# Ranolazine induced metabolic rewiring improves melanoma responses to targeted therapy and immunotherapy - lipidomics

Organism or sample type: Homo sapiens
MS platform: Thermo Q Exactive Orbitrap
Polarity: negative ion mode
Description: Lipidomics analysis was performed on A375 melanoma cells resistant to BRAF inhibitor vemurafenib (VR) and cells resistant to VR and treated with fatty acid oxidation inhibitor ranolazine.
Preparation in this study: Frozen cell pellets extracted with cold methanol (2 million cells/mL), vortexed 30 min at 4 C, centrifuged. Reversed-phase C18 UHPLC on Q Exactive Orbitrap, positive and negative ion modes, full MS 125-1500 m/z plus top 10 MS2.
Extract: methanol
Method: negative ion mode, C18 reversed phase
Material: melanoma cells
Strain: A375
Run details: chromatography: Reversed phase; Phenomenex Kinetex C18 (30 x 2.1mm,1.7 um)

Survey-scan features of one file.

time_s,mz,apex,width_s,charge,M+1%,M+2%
207,341.1974,8.7e4,110,-,-,-
207,425.3278,7.0e4,4,-,-,-
207,908.6756,1.6e5,6,-,-,-
207,803.5759,1.3e5,4,-,-,-
207,473.2396,1.1e5,11,-,-,-
207,897.7104,1.0e5,6,-,-,-
207,213.0765,8.2e4,50,-,-,-
207,647.6357,8.1e4,6,-,-,-
207,487.2556,7.2e4,6,-,-,-
207,213.1129,6.7e4,3,-,-,-
207,341.1608,5.6e4,3,-,-,-
208,928.6278,1.3e5,11,-,-,-
208,808.6687,1.1e5,2,-,-,-
208,369.1922,6.9e4,5,-,-,-
208,950.6865,1.2e5,6,1,66,-
208,884.6755,1.1e5,6,-,-,-
208,1396.9383,1.1e5,5,-,-,-
208,613.5050,8.8e4,3,-,-,-
208,854.6737,8.0e4,4,-,-,-
209,676.6699,1.5e5,8,-,-,-
209,824.6193,1.3e5,4,-,-,-
209,809.6022,1.1e5,7,1,61,-
209,803.7500,7.9e4,4,-,-,-
209,888.6701,1.1e5,3,-,-,-
210,766.3780,1.3e5,2,-,-,-
210,689.5355,1.3e5,13,-,-,-
210,1395.9362,1.2e5,4,-,-,-
210,685.5421,1.1e5,5,-,-,-
210,681.5811,1.1e5,2,-,-,-
210,953.6981,1.1e5,8,-,-,-
210,690.6050,1.1e5,6,-,-,-
210,1410.9553,7.7e4,3,-,-,-
210,799.6667,1.7e5,4,-,-,-
210,1371.9339,1.7e5,6,1,104,-
210,856.6897,1.6e5,5,-,-,-
210,861.6815,1.4e5,3,-,-,-
210,644.5992,1.3e5,4,-,-,-
210,858.6645,1.3e5,4,-,-,-
210,952.7033,1.1e5,6,-,-,-
210,914.6868,9.0e4,4,-,-,-
210,691.5516,6.0e4,3,-,-,-
211,1385.9502,1.3e5,4,-,-,-
211,1435.9673,1.1e5,4,-,-,-
211,910.6930,1.0e5,5,-,-,-
212,810.6830,1.6e5,4,-,-,-
212,390.2953,6.9e4,13,-,-,-
213,1463.9962,1.5e5,5,1,76,-
213,712.4872,1.4e5,3,2,91,-
213,1473.9799,1.3e5,5,1,103,-
213,136.8906,8.5e4,14,-,-,-
213,687.5585,8.3e4,9,-,-,-
213,758.6050,1.7e5,7,1,51,-
213,725.4950,1.6e5,4,-,-,-
213,794.4086,1.6e5,4,-,-,-
213,954.7192,1.3e5,4,1,82,-
213,916.7002,1.0e5,5,-,-,-
213,708.5889,9.0e4,4,-,-,-
213,365.2189,8.0e4,11,-,-,-
214,726.5024,1.5e5,4,-,-,-
214,664.6263,1.1e5,4,-,-,-
214,1133.3467,1.1e5,5,-,-,-
215,854.6652,1.3e5,4,-,-,-
215,605.4466,7.1e4,10,-,-,-
215,457.2453,6.5e4,69,-,-,-
216,1468.0268,1.6e5,6,1,103,-
216,228.1606,1.0e5,69,-,-,-
216,789.7713,9.8e4,6,1,61,-
216,155.9999,9.5e4,4,-,-,-
216,286.1667,9.5e4,49,-,-,-
216,1120.8449,9.0e4,4,-,-,-
216,156.2266,9.0e4,4,-,-,-
216,156.1114,8.8e4,3,-,-,-
216,269.1512,8.8e4,50,-,-,-
216,168.1024,8.0e4,43,-,-,-
216,355.2860,5.8e4,9,-,-,-
217,283.1670,1.7e5,53,-,-,-
217,727.5099,1.3e5,5,2,105,-
217,161.7849,8.3e4,2,-,-,-
217,161.8965,7.5e4,2,-,-,-
217,157.0975,6.9e4,43,-,-,-
217,195.1136,5.7e4,40,-,-,-
217,137.0711,1.2e5,65,-,-,-
217,536.5495,8.8e4,5,-,-,-
217,183.1134,6.3e4,40,-,-,-
217,1470.0423,1.5e5,4,1,58,-
217,153.1025,1.3e5,57,-,-,-
217,1095.2926,7.1e4,2,-,-,-
217,477.2711,6.1e4,67,-,-,-
217,181.0978,5.9e4,39,-,-,-
218,159.1178,1.1e5,4,-,-,-
218,159.2297,8.3e4,3,-,-,-
218,479.4836,6.7e4,6,-,-,-
218,399.2391,5.6e4,4,-,-,-
218,711.6697,1.1e5,2,-,-,-
219,149.0712,6.2e4,39,-,-,-
219,856.6815,9.3e4,5,-,-,-
219,831.8190,7.7e4,6,-,-,-
219,890.7234,6.8e4,5,-,-,-
219,1472.0553,6.3e4,3,-,-,-
219,403.2344,4.8e4,5,-,-,-
220,958.7489,1.6e5,5,1,62,-
220,736.6834,1.2e5,4,1,49,-
220,737.6317,1.2e5,3,-,-,-
220,763.6469,9.2e4,3,1,48,-
220,694.6709,7.0e4,4,-,-,-
220,850.4725,6.9e4,2,-,-,-
221,801.8082,1.5e5,6,1,56,-
221,823.5831,4.8e4,20,-,-,-
222,849.6002,4.5e4,15,-,-,-
223,221.1296,4.1e4,33,-,-,-
223,619.6412,1.1e5,6,1,45,-
223,739.6472,1.0e5,2,1,46,-
223,765.6627,9.4e4,3,1,52,-
223,634.6602,5.3e4,7,-,-,-
223,873.8660,5.2e4,6,-,-,-
223,159.9782,3.2e4,9,-,-,-
223,383.2450,3.1e4,5,-,-,-
224,791.6792,4.9e4,2,-,-,-
224,633.6570,1.0e5,8,-,-,-
225,843.8558,8.7e4,7,1,60,-
225,239.1402,2.7e4,2,-,-,-
226,767.6786,5.2e4,3,-,-,-
226,153.8679,4.7e4,5,-,-,-
226,475.2199,2.7e4,2,-,-,-
227,661.6886,9.2e4,9,1,53,-
227,179.0821,2.8e4,3,-,-,-
227,200.1291,2.7e4,4,-,-,-
228,675.7040,8.7e4,8,1,63,-
229,885.9032,8.1e4,7,1,68,-
229,169.0976,6.8e4,43,-,-,-
229,164.0823,5.9e4,36,-,-,-
229,143.0454,5.3e4,37,-,-,-
229,127.0503,4.0e4,14,-,-,-
229,957.9623,3.1e4,3,-,-,-
229,239.1404,2.9e4,4,-,-,-
230,144.0658,3.4e4,7,-,-,-
230,145.0498,3.0e4,3,-,-,-
230,171.0195,2.7e4,6,-,-,-
230,178.0982,3.7e4,15,-,-,-
230,151.0506,3.3e4,9,-,-,-
230,214.1894,3.3e4,5,-,-,-
231,703.7355,1.1e5,6,1,52,-
231,717.7513,1.0e5,6,1,54,-
231,785.6716,1.0e5,24,1,62,-
231,927.9504,6.4e4,7,1,91,-
231,267.2337,3.4e4,8,-,-,-
231,419.2666,2.7e4,3,-,-,-
231,715.6120,3.3e4,10,-,-,-
231,159.1020,3.1e4,7,-,-,-
232,519.2816,4.4e4,57,-,-,-
232,193.0979,4.0e4,33,-,-,-
232,429.2501,5.4e4,65,-,-,-
232,141.0661,4.2e4,34,-,-,-
232,377.2191,4.1e4,56,-,-,-
232,796.5554,3.5e4,12,-,-,-
232,165.0664,3.2e4,12,-,-,-
233,154.0866,1.7e5,55,-,-,-
233,152.0709,8.9e4,48,-,-,-
233,223.1452,8.6e4,57,-,-,-
233,150.0665,8.1e4,42,-,-,-
233,283.1194,7.9e4,80,-,-,-
233,211.1087,7.8e4,50,-,-,-
233,136.0758,6.3e4,78,-,-,-
233,343.2133,6.1e4,67,-,-,-
233,271.1558,5.9e4,65,-,-,-
233,197.1293,4.7e4,37,-,-,-
233,167.0707,4.4e4,65,-,-,-
233,313.2028,4.4e4,60,-,-,-
233,143.0341,4.1e4,61,-,-,-
233,144.0658,4.1e4,25,-,-,-
233,164.0711,3.7e4,37,-,-,-
233,467.3750,3.7e4,54,-,-,-
233,153.0662,3.6e4,33,-,-,-
233,138.0552,3.1e4,10,-,-,-
233,205.1597,3.0e4,12,-,-,-
233,297.1535,9.3e4,63,-,-,-
233,212.1291,7.7e4,49,-,-,-
233,209.1294,6.6e4,41,-,-,-
233,272.1511,5.4e4,34,-,-,-
233,360.2399,4.7e4,29,-,-,-
233,198.1133,4.5e4,35,-,-,-
233,288.1824,4.4e4,35,-,-,-
233,325.1301,4.1e4,58,-,-,-
233,158.0816,4.0e4,35,-,-,-
233,211.1451,3.9e4,15,-,-,-
233,131.0704,3.8e4,35,-,-,-
233,168.0660,3.8e4,36,-,-,-
233,200.1291,3.5e4,2,-,-,-
233,297.0988,3.1e4,3,-,-,-
233,239.2020,2.8e4,3,-,-,-
233,257.1398,1.5e5,92,-,-,-
233,745.7827,9.4e4,6,1,56,-
233,447.2248,6.9e4,67,-,-,-
233,969.9972,5.6e4,7,1,71,-
233,533.2980,4.7e4,57,-,-,-
233,289.1664,4.6e4,61,-,-,-
233,151.0756,4.3e4,58,-,-,-
233,225.1246,4.1e4,32,-,-,-
233,353.3069,3.8e4,51,-,-,-
233,194.1184,3.7e4,17,-,-,-
